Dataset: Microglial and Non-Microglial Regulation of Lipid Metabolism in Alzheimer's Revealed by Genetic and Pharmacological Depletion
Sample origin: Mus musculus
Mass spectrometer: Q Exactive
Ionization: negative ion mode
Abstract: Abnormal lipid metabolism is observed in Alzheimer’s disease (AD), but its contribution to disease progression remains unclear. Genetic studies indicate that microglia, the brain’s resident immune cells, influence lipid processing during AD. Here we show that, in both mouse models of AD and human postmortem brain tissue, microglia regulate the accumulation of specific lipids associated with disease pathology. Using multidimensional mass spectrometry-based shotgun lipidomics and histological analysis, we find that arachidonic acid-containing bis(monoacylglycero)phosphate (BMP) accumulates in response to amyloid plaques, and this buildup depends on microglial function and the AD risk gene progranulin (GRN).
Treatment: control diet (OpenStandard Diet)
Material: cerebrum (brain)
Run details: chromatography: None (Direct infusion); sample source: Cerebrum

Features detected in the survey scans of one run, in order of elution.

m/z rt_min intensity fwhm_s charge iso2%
972.915 2.01 9.3e3 3 - -
813.546 2.02 9.3e3 3 - -
665.565 2.02 6.9e3 5 - -
859.872 2.07 8.5e3 9 - -
978.885 2.07 6.9e3 4 - -
658.938 2.08 4.8e4 4 - -
806.930 2.08 2.5e4 4 - -
628.909 2.08 2.0e4 5 - -
773.992 2.08 1.5e4 5 - -
878.892 2.08 1.5e4 5 - -
653.461 2.08 9.6e3 7 - -
926.870 2.08 9.4e3 7 - -
750.411 2.08 6.1e3 4 - -
748.518 2.10 3.4e4 4 - -
598.430 2.10 2.1e4 13 - -
816.925 2.10 1.6e4 5 - -
959.865 2.10 1.6e4 4 - -
758.531 2.10 1.3e4 3 - -
559.455 2.10 1.1e4 5 - -
826.877 2.11 1.4e4 5 - -
909.423 2.14 6.5e4 14 - -
726.541 2.14 6.0e4 7 - -
776.938 2.14 5.4e4 11 - -
750.542 2.14 5.2e4 7 1 -
883.923 2.14 5.2e4 7 - -
806.545 2.14 4.7e4 4 - -
780.516 2.14 4.6e4 4 - -
907.634 2.14 4.6e4 8 - -
796.540 2.14 4.6e4 7 - -
983.916 2.14 4.5e4 4 - -
905.618 2.14 4.0e4 7 - -
774.935 2.14 3.9e4 7 - -
772.525 2.14 3.9e4 7 - -
720.516 2.14 3.9e4 7 - -
812.541 2.14 3.8e4 9 - -
600.510 2.14 3.8e4 4 - -
993.421 2.14 3.7e4 7 - -
834.619 2.14 3.5e4 3 - -
607.455 2.14 3.5e4 7 - -
866.501 2.14 3.5e4 8 - -
741.378 2.14 3.3e4 8 - -
649.277 2.14 3.1e4 9 - -
738.501 2.14 3.1e4 5 - -
880.942 2.14 3.0e4 5 - -
844.640 2.14 3.0e4 10 - -
844.559 2.14 2.9e4 7 - -
674.942 2.14 2.6e4 4 - -
966.915 2.14 2.6e4 10 1 -
863.608 2.14 2.5e4 15 - -
884.425 2.14 2.3e4 6 - -
832.605 2.14 2.2e4 2 - -
630.265 2.14 2.1e4 8 - -
602.251 2.14 2.1e4 5 - -
805.519 2.14 2.1e4 5 - -
862.651 2.14 2.0e4 7 - -
911.553 2.14 2.0e4 4 - -
825.452 2.14 2.0e4 21 - -
993.923 2.14 1.9e4 5 - -
861.593 2.14 1.9e4 3 - -
692.444 2.14 1.9e4 8 - -
809.550 2.14 1.8e4 5 - -
599.423 2.14 1.8e4 5 - -
794.566 2.14 1.8e4 4 - -
667.321 2.14 1.8e4 8 - -
772.483 2.14 1.7e4 3 - -
770.432 2.14 1.7e4 6 - -
747.476 2.14 1.6e4 8 - -
834.429 2.14 1.6e4 9 - -
893.930 2.14 1.5e4 12 - -
726.437 2.15 7.2e4 7 2 -
658.947 2.15 2.9e4 5 - -
716.520 2.15 2.4e4 7 - -
901.425 2.15 2.3e4 9 - -
575.442 2.15 1.8e4 7 - -
791.937 2.15 5.1e4 3 - -
638.293 2.15 1.8e4 13 - -
876.427 2.16 7.1e4 9 - -
843.431 2.16 6.6e4 4 - -
856.927 2.16 6.4e4 7 1 -
800.930 2.16 6.3e4 3 - -
691.943 2.16 6.2e4 3 - -
558.953 2.16 6.1e4 9 - -
597.426 2.16 6.1e4 6 - -
956.920 2.16 6.0e4 9 - -
934.940 2.16 5.8e4 7 - -
976.420 2.16 5.7e4 8 2 -
859.426 2.16 5.6e4 7 2 -
817.932 2.16 5.4e4 10 - -
724.944 2.16 5.0e4 7 - -
974.915 2.16 4.9e4 7 - -
711.435 2.16 4.9e4 7 - -
960.932 2.16 4.9e4 10 - -
887.475 2.16 4.7e4 7 - -
710.443 2.16 4.5e4 10 - -
577.453 2.16 4.5e4 7 - -
551.954 2.16 4.4e4 3 - -
783.930 2.16 4.3e4 4 - -
900.922 2.16 4.3e4 6 - -
759.432 2.16 4.3e4 8 - -
804.515 2.16 4.0e4 7 - -
959.922 2.16 3.7e4 7 - -
756.933 2.16 3.7e4 10 - -
924.923 2.16 3.5e4 8 - -
810.436 2.16 3.4e4 4 - -
651.946 2.16 3.1e4 9 - -
985.815 2.16 3.1e4 9 - -
620.417 2.16 3.0e4 9 - -
840.932 2.16 3.0e4 6 - -
609.286 2.16 2.9e4 7 - -
768.954 2.16 2.9e4 10 - -
640.946 2.16 2.8e4 4 - -
906.923 2.16 2.7e4 17 - -
659.439 2.16 2.7e4 3 - -
917.924 2.16 2.7e4 5 - -
840.528 2.16 2.7e4 7 - -
632.327 2.16 2.7e4 6 - -
681.471 2.16 2.6e4 4 - -
668.961 2.16 2.6e4 8 - -
722.451 2.16 2.6e4 12 - -
643.552 2.16 2.5e4 4 - -
634.335 2.16 2.4e4 8 - -
722.511 2.16 2.4e4 8 - -
727.507 2.16 2.2e4 8 - -
735.476 2.16 2.2e4 20 - -
685.443 2.16 2.2e4 12 - -
712.368 2.16 2.2e4 8 - -
778.899 2.16 2.2e4 9 - -
677.446 2.16 2.1e4 7 - -
770.526 2.16 2.1e4 8 - -
567.443 2.16 2.0e4 9 - -
683.469 2.16 2.0e4 3 - -
782.494 2.16 1.9e4 8 - -
841.499 2.16 1.9e4 4 - -
796.444 2.16 1.9e4 12 - -
807.547 2.16 1.8e4 13 - -
971.764 2.16 1.8e4 6 - -
730.544 2.16 1.7e4 2 - -
726.498 2.16 1.6e4 5 - -
939.832 2.16 1.6e4 10 - -
723.261 2.16 1.4e4 4 - -
942.419 2.17 4.0e4 7 - -
728.375 2.17 3.9e4 7 - -
950.919 2.17 3.7e4 10 - -
618.446 2.17 3.6e4 7 - -
688.480 2.17 2.8e4 8 - -
974.828 2.17 2.8e4 12 - -
673.391 2.17 2.6e4 9 - -
742.441 2.17 2.6e4 13 - -
798.534 2.17 2.5e4 9 - -
655.440 2.17 2.2e4 8 - -
851.428 2.17 2.2e4 13 - -
735.441 2.17 2.1e4 5 - -
645.910 2.17 2.0e4 5 - -
657.531 2.17 1.9e4 9 - -
984.417 2.17 1.8e4 6 - -
842.426 2.17 1.8e4 7 - -
811.895 2.17 1.8e4 9 - -
751.000 2.17 1.7e4 7 - -
918.945 2.17 1.7e4 7 - -
902.950 2.17 1.6e4 7 - -
608.459 2.17 1.5e4 4 - -
776.880 2.17 1.5e4 6 - -
692.529 2.17 1.4e4 3 - -
820.560 2.17 1.3e4 4 - -
769.389 2.19 1.6e4 13 - -
826.431 2.20 7.1e4 7 2 -
676.440 2.20 6.9e4 9 - -
849.544 2.20 6.3e4 7 - -
959.419 2.20 6.1e4 9 - -
850.927 2.20 6.0e4 9 - -
695.475 2.20 5.9e4 7 - -
600.254 2.20 5.5e4 7 - -
626.443 2.20 5.4e4 7 - -
608.951 2.20 4.9e4 7 2 -
757.383 2.20 4.7e4 7 - -
867.928 2.20 4.1e4 4 - -
858.468 2.20 4.1e4 8 - -
734.939 2.20 4.0e4 7 - -
876.932 2.20 3.8e4 7 - -
601.950 2.20 3.7e4 4 - -
860.589 2.20 3.6e4 10 - -
723.494 2.20 3.3e4 10 - -
809.515 2.20 3.3e4 7 - -
749.491 2.20 3.2e4 9 - -
737.994 2.20 3.2e4 5 - -
691.525 2.20 3.2e4 7 - -
904.945 2.20 3.1e4 10 - -
892.422 2.20 3.1e4 11 - -
588.301 2.20 3.1e4 6 - -
996.971 2.20 3.1e4 11 - -
595.913 2.20 3.0e4 3 - -
760.945 2.20 2.7e4 7 - -
784.935 2.20 2.7e4 8 - -
751.436 2.20 2.5e4 10 - -
749.407 2.20 2.4e4 7 - -
635.447 2.20 2.4e4 7 - -
961.884 2.20 2.4e4 9 - -
943.800 2.20 2.3e4 7 - -
593.950 2.20 2.2e4 8 - -
994.880 2.20 2.2e4 7 - -
683.936 2.20 2.2e4 11 - -
815.561 2.20 2.1e4 7 - -
569.440 2.20 2.0e4 10 - -
744.552 2.20 1.9e4 7 - -
591.460 2.20 1.9e4 9 - -
778.573 2.20 1.9e4 5 - -
730.951 2.20 1.8e4 4 - -
920.941 2.20 1.8e4 6 - -
765.565 2.20 1.8e4 5 - -
779.560 2.20 1.7e4 6 - -
887.608 2.20 1.7e4 12 - -
578.912 2.20 1.6e4 7 - -
836.941 2.20 1.6e4 10 - -
832.604 2.20 1.5e4 3 - -
641.946 2.21 5.0e4 4 - -
593.284 2.21 2.8e4 7 - -
575.465 2.21 2.8e4 7 - -
907.924 2.21 2.6e4 9 - -
812.533 2.21 2.3e4 9 - -
768.436 2.21 2.3e4 9 - -
593.234 2.21 2.3e4 9 - -
861.891 2.21 2.1e4 14 - -
711.901 2.21 2.1e4 3 - -
721.499 2.21 2.0e4 9 - -
975.417 2.21 1.8e4 7 - -
757.935 2.21 1.7e4 4 - -
973.832 2.21 1.7e4 3 - -
822.926 2.21 1.0e4 4 - -
795.441 2.22 4.3e4 9 - -
992.415 2.22 4.0e4 9 - -
874.928 2.22 3.3e4 4 - -
792.434 2.22 1.3e4 5 - -
743.455 2.22 1.1e4 4 - -
841.925 2.22 7.2e4 7 - -
700.937 2.22 5.5e4 7 - -
822.575 2.22 3.1e4 7 - -
574.955 2.22 2.6e4 7 - -
749.993 2.22 2.5e4 10 - -
922.917 2.22 2.4e4 11 - -
724.483 2.22 2.1e4 12 - -
959.865 2.22 1.6e4 5 - -
603.271 2.22 1.6e4 8 - -
674.944 2.23 2.6e4 4 - -
560.953 2.23 2.0e4 9 - -
787.851 2.23 1.2e4 5 - -
610.950 2.26 2.0e4 14 - -
581.273 2.28 2.3e4 13 - -
884.426 2.28 1.5e4 4 - -
793.936 2.28 1.3e4 6 - -
934.422 2.28 9.8e3 5 - -
824.935 2.29 4.8e4 3 - -
741.940 2.29 4.7e4 4 - -
773.491 2.29 2.7e4 12 - -
735.978 2.29 2.5e4 10 - -
772.483 2.29 2.4e4 3 - -
674.945 2.29 2.2e4 4 - -
798.534 2.29 2.0e4 2 - -
852.573 2.29 1.8e4 5 - -
826.877 2.29 1.8e4 2 - -
723.475 2.29 1.4e4 4 - -
824.542 2.31 7.2e4 2 1 -
904.615 2.31 7.1e4 2 - -
795.547 2.31 6.8e4 3 - -
878.600 2.31 6.8e4 2 1 -
804.573 2.31 6.4e4 3 1 -
780.948 2.31 5.8e4 3 - -
592.404 2.31 5.5e4 3 - -
814.557 2.31 4.7e4 2 - -
976.420 2.31 4.4e4 4 - -
804.515 2.31 4.2e4 2 - -
749.491 2.31 3.9e4 3 2 -
784.546 2.31 3.6e4 4 1 -
756.933 2.31 3.5e4 3 - -
886.604 2.31 3.5e4 2 - -
771.391 2.31 3.4e4 3 - -
769.499 2.31 3.4e4 2 1 -
728.557 2.31 3.2e4 3 - -
749.407 2.31 3.1e4 2 - -
610.280 2.31 3.1e4 15 - -
940.826 2.31 2.7e4 3 - -
832.605 2.31 2.3e4 12 - -
643.552 2.31 2.3e4 3 - -
861.547 2.31 2.3e4 4 - -
581.431 2.31 2.2e4 4 - -
782.495 2.31 2.1e4 4 - -
760.484 2.31 2.1e4 13 - -
765.523 2.31 1.7e4 4 - -
669.455 2.32 7.2e4 2 1 -
767.935 2.32 7.1e4 2 - -
608.951 2.32 7.0e4 2 - -
972.831 2.32 7.0e4 11 - -
590.949 2.32 7.0e4 2 - -
608.283 2.32 6.9e4 3 - -
800.930 2.32 6.9e4 2 - -
719.397 2.32 6.8e4 3 1 -
717.938 2.32 6.7e4 3 - -
926.929 2.32 6.7e4 3 - -
576.447 2.32 6.6e4 2 - -
793.435 2.32 6.5e4 3 - -
791.936 2.32 6.2e4 2 - -
865.499 2.32 6.2e4 2 - -
809.429 2.32 6.1e4 2 1 -
968.940 2.32 6.0e4 3 1 -
833.927 2.32 5.9e4 2 - -
934.940 2.32 5.8e4 3 - -
788.972 2.32 5.7e4 3 - -
600.944 2.32 5.7e4 5 - -
833.514 2.32 5.2e4 2 - -
750.541 2.32 5.2e4 2 1 -
711.364 2.32 5.1e4 2 - -
843.431 2.32 5.0e4 3 - -
558.953 2.32 4.9e4 3 - -
737.491 2.32 4.8e4 2 - -
591.949 2.32 4.7e4 3 - -
868.947 2.32 4.5e4 3 - -
942.805 2.32 4.2e4 3 1 -
933.920 2.32 4.2e4 3 - -
738.501 2.32 4.2e4 2 - -
962.970 2.32 4.1e4 5 - -
626.443 2.32 4.1e4 3 - -
879.497 2.32 4.1e4 2 - -
867.928 2.32 4.1e4 2 - -
808.511 2.32 4.0e4 5 - -
860.589 2.32 3.9e4 2 1 -
760.439 2.32 3.7e4 3 2 -
893.426 2.32 3.7e4 3 - -
774.935 2.32 3.5e4 3 - -
924.921 2.32 3.5e4 3 - -
808.547 2.32 3.5e4 5 - -
586.358 2.32 3.5e4 2 - -
773.530 2.32 3.4e4 4 - -
747.476 2.32 3.3e4 4 - -
649.277 2.32 3.3e4 2 - -
957.921 2.32 3.3e4 5 - -
668.444 2.32 3.3e4 4 - -
974.915 2.32 3.3e4 3 - -
797.530 2.32 3.2e4 2 - -
816.529 2.32 3.1e4 2 - -
627.450 2.32 3.1e4 3 - -
720.515 2.32 3.1e4 2 - -
812.534 2.32 3.0e4 2 - -
761.491 2.32 3.0e4 13 - -
678.906 2.32 3.0e4 5 - -
635.447 2.32 3.0e4 3 - -
740.382 2.32 2.9e4 3 - -
936.839 2.32 2.9e4 4 - -
943.424 2.32 2.9e4 7 - -
585.451 2.32 2.8e4 2 - -
722.511 2.32 2.8e4 3 - -
807.930 2.32 2.8e4 5 - -
744.552 2.32 2.8e4 2 - -
568.450 2.32 2.8e4 4 - -
733.933 2.32 2.7e4 3 - -
634.336 2.32 2.7e4 3 - -
613.300 2.32 2.6e4 5 - -
776.558 2.32 2.6e4 3 - -
982.862 2.32 2.6e4 2 - -
650.401 2.32 2.6e4 2 - -
601.320 2.32 2.5e4 9 - -
844.640 2.32 2.5e4 11 - -
727.545 2.32 2.5e4 5 - -
950.920 2.32 2.5e4 3 - -
800.541 2.32 2.5e4 3 - -
575.466 2.32 2.5e4 5 - -
600.510 2.32 2.4e4 3 - -
993.421 2.32 2.4e4 3 2 -
966.914 2.32 2.4e4 2 - -
833.550 2.32 2.4e4 2 - -
864.566 2.32 2.3e4 8 - -
844.559 2.32 2.3e4 4 - -
667.322 2.32 2.3e4 3 - -
728.902 2.32 2.3e4 2 - -
728.009 2.32 2.3e4 17 - -
748.985 2.32 2.3e4 5 - -
958.789 2.32 2.3e4 6 - -
710.946 2.32 2.2e4 2 - -
575.442 2.32 2.2e4 3 - -
551.188 2.32 2.2e4 3 - -
659.383 2.32 2.2e4 5 - -
872.838 2.32 2.1e4 6 - -
894.887 2.32 2.1e4 6 - -
773.993 2.32 2.1e4 3 - -
842.428 2.32 2.1e4 9 - -
625.292 2.32 2.1e4 2 - -
601.257 2.32 2.0e4 3 - -
685.487 2.32 2.0e4 6 - -
598.430 2.32 1.9e4 3 - -
692.444 2.32 1.9e4 3 - -
725.489 2.32 1.9e4 12 - -
575.954 2.32 1.8e4 7 - -
802.956 2.32 1.8e4 3 - -
937.938 2.32 1.8e4 4 - -
804.951 2.32 1.8e4 9 - -
754.572 2.32 1.8e4 8 - -
770.950 2.32 1.7e4 5 - -
736.391 2.32 1.7e4 5 - -
975.419 2.32 1.6e4 7 - -
661.544 2.32 1.6e4 3 - -
769.389 2.32 1.6e4 3 - -
673.551 2.32 1.6e4 4 - -
